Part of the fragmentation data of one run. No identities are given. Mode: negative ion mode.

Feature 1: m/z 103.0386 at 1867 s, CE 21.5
strong (>30%): 57.033
medium (5-30%): 59.049 103.039

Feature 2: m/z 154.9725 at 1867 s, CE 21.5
strong (>30%): 60.986 112.984
medium (5-30%): 58.990 68.994
weak (<5%): 101.037 111.080

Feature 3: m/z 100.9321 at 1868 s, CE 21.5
strong (>30%): 100.932
medium (5-30%): 70.943

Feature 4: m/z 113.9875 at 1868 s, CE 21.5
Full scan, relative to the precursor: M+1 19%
strong (>30%): 68.994 69.998
medium (5-30%): 97.930 113.988
weak (<5%): 57.033 59.049 100.082

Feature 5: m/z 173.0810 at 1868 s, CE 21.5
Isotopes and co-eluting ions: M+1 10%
strong (>30%): 111.080 173.081
medium (5-30%): 78.953 112.984 129.091 129.878
weak (<5%): 59.013 88.033 126.981

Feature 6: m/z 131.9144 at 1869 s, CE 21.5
strong (>30%): 115.919
medium (5-30%): 99.924 100.932 104.130

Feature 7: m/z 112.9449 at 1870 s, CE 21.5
strong (>30%): 68.994

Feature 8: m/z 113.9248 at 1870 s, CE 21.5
strong (>30%): 68.994 69.998 113.925
medium (5-30%): 97.930
weak (<5%): 57.033 59.049

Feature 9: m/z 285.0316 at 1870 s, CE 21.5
strong (>30%): 252.877
medium (5-30%): 112.984 158.889

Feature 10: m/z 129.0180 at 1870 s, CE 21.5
strong (>30%): 71.229 71.233 85.028 129.018
medium (5-30%): 57.624 75.329

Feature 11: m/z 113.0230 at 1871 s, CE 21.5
strong (>30%): 68.994

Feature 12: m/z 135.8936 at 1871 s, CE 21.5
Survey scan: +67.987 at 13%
strong (>30%): 135.893
medium (5-30%): 70.583 70.588 92.025
weak (<5%): 57.792 65.563 71.338 115.339

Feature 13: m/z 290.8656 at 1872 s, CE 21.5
strong (>30%): 258.876
medium (5-30%): 164.888
weak (<5%): 290.866

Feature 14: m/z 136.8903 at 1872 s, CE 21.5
strong (>30%): 136.890
medium (5-30%): 93.033 93.044

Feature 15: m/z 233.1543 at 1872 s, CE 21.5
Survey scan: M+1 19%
strong (>30%): 138.999 233.154
medium (5-30%): 70.920 112.984 200.939 201.940
weak (<5%): 157.884 159.893 176.942 188.941

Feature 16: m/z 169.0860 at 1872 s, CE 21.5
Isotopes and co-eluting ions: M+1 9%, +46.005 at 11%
strong (>30%): 125.096 169.086
medium (5-30%): 71.049 125.060

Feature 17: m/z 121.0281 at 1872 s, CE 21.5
strong (>30%): 121.028
weak (<5%): 60.031 94.028

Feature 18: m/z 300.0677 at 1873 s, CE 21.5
strong (>30%): 112.984
medium (5-30%): 68.994 187.941 211.939 231.931 243.929 255.929 263.890
weak (<5%): 120.038 224.985

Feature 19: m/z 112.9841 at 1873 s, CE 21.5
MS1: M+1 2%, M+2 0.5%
strong (>30%): 68.994
medium (5-30%): 112.984

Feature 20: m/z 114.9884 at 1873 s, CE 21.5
strong (>30%): 68.994 99.924
medium (5-30%): 97.930 103.900 114.989

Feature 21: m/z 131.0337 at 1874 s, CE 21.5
strong (>30%): 85.064 87.044 99.924 113.925 131.034
medium (5-30%): 53.910

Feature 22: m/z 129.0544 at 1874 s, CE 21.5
strong (>30%): 61.987 71.226 71.231 85.028
medium (5-30%): 50.116 55.131 62.780 73.232 114.413

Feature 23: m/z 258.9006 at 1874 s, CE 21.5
strong (>30%): 164.888 200.858
weak (<5%): 99.925 114.011 134.038 185.039 226.806 231.074

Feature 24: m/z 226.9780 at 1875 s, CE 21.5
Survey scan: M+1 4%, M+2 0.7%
strong (>30%): 112.984
medium (5-30%): 68.994

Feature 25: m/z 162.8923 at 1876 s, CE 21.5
strong (>30%): 162.893
medium (5-30%): 101.923
weak (<5%): 59.944 111.859 118.991 119.049

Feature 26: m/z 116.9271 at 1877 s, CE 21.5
strong (>30%): 116.927
medium (5-30%): 99.924
weak (<5%): 70.907 73.028 100.924

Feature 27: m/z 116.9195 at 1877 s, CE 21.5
strong (>30%): 99.924
medium (5-30%): 73.028 100.924

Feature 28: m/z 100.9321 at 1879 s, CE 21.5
strong (>30%): 100.932
medium (5-30%): 70.942
weak (<5%): 51.931 70.946

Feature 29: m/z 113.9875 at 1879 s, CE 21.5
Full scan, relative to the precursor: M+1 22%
strong (>30%): 68.994 69.998
medium (5-30%): 59.049 97.930 113.988
weak (<5%): 57.033

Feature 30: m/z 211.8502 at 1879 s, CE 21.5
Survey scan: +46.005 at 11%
strong (>30%): 179.858 180.858
medium (5-30%): 118.923 211.848

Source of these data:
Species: Solanum lycopersicum
Acquired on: Thermo Q Exactive Plus Orbitrap
Treatment: hypoxia (48 h waterlogging)
Method: C30 reversed phase, negative mode
Extract: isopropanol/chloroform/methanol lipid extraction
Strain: Moneymaker
Material: roots
Title: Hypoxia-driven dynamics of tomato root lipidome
